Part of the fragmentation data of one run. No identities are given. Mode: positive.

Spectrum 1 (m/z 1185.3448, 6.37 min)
strong (>30%): 758.571 782.570 806.575 1185.349
medium (5-30%): 184.071 804.534 805.573 806.612 807.581 830.560

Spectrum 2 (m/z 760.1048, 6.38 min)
strong (>30%): 184.073 185.076
medium (5-30%): 125.000 186.078
weak (<5%): 86.098 166.063 497.341 757.133 758.137

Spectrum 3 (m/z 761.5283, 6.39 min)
strong (>30%): 184.074 185.077 186.078
medium (5-30%): 759.131
weak (<5%): 125.000 187.080

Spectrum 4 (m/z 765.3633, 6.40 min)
strong (>30%): 624.506
medium (5-30%): 580.539 623.502
weak (<5%): 184.072 579.534

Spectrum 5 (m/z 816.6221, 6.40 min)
strong (>30%): 758.568
medium (5-30%): 184.073 816.620

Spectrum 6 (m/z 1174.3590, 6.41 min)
strong (>30%): 758.566 782.566 808.583
medium (5-30%): 184.072 759.572 780.554 781.547 783.576 830.567 1174.349

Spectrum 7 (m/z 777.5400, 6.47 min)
strong (>30%): 777.541
medium (5-30%): 478.329 502.330 758.567
weak (<5%): 184.073 575.501 649.425 737.445 759.580 760.574

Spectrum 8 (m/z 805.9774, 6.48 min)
strong (>30%): 184.073 784.580 785.583
medium (5-30%): 622.488 623.501 746.481 747.487 759.572 783.565 786.589

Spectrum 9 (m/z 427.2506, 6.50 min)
strong (>30%): 427.252
medium (5-30%): 164.984 179.001 180.977 194.993 247.065 263.060
weak (<5%): 261.077 329.138 345.158

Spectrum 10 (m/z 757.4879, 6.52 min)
strong (>30%): 184.073
medium (5-30%): 185.074
weak (<5%): 125.003 740.514 755.134

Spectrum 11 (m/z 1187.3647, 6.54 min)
strong (>30%): 758.567 782.565 784.585 806.564 808.585 1187.357
medium (5-30%): 184.073 785.584 807.567 809.585

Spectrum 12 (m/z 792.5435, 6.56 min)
strong (>30%): 184.073 758.568 759.570 782.567 783.574 784.584 785.587
medium (5-30%): 185.076 651.533
weak (<5%): 607.557

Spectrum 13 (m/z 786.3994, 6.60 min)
strong (>30%): 184.073 185.076
medium (5-30%): 125.000 186.077 784.061
weak (<5%): 86.097

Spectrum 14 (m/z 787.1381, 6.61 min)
strong (>30%): 184.073
medium (5-30%): 185.076 186.078 772.584 784.585
weak (<5%): 86.097 124.999 784.066 785.586

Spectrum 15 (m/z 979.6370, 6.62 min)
strong (>30%): 785.588
medium (5-30%): 184.073 784.585
weak (<5%): 185.076

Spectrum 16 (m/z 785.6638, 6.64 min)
strong (>30%): 184.072 185.075
medium (5-30%): 124.999 184.962 783.069
weak (<5%): 86.097 184.849 496.338 497.342 602.519

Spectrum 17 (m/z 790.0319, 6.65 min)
strong (>30%): 184.072 731.608 785.589
medium (5-30%): 185.076 605.545 649.514 730.485 766.566 772.593 784.570

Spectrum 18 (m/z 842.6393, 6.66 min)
strong (>30%): 784.580
medium (5-30%): 184.072 842.635

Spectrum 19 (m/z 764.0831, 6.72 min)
strong (>30%): 579.536 623.503 705.480
medium (5-30%): 184.073 559.516 581.487 706.539 742.562 744.570 756.562

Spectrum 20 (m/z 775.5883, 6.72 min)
strong (>30%): 184.074 385.273 386.277 390.276 391.281 634.526
medium (5-30%): 185.077 186.078 509.284 766.581

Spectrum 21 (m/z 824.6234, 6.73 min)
strong (>30%): 766.574 824.616
medium (5-30%): 184.074

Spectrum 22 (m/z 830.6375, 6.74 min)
strong (>30%): 772.584
medium (5-30%): 184.074 647.501 771.492

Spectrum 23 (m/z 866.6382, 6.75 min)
strong (>30%): 808.584
medium (5-30%): 184.074 866.633

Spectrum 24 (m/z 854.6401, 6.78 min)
strong (>30%): 796.584
medium (5-30%): 184.073 854.634
weak (<5%): 810.598

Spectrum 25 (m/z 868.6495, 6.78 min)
strong (>30%): 810.600
medium (5-30%): 184.073 868.652

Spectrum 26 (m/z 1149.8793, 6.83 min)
strong (>30%): 744.586 745.591 760.581 761.589
medium (5-30%): 184.073 742.566 743.572 762.581
weak (<5%): 757.620 782.576

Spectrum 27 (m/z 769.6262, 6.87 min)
strong (>30%): 184.073 760.584 761.587
medium (5-30%): 185.076 628.538 762.590
weak (<5%): 124.999 627.532 767.118

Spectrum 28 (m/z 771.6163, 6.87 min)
strong (>30%): 760.583 771.605
medium (5-30%): 184.073 723.494
weak (<5%): 185.075 599.500 630.543 761.585 762.594 763.594

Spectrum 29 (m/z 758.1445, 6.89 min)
strong (>30%): 184.073
weak (<5%): 125.000 185.076 756.138

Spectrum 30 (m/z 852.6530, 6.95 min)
strong (>30%): 794.605
medium (5-30%): 184.073 852.653
weak (<5%): 834.597

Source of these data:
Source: Homo sapiens
Material: fasted plasma
Method: positive mode QTOF
Clinical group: healthy control
Dataset: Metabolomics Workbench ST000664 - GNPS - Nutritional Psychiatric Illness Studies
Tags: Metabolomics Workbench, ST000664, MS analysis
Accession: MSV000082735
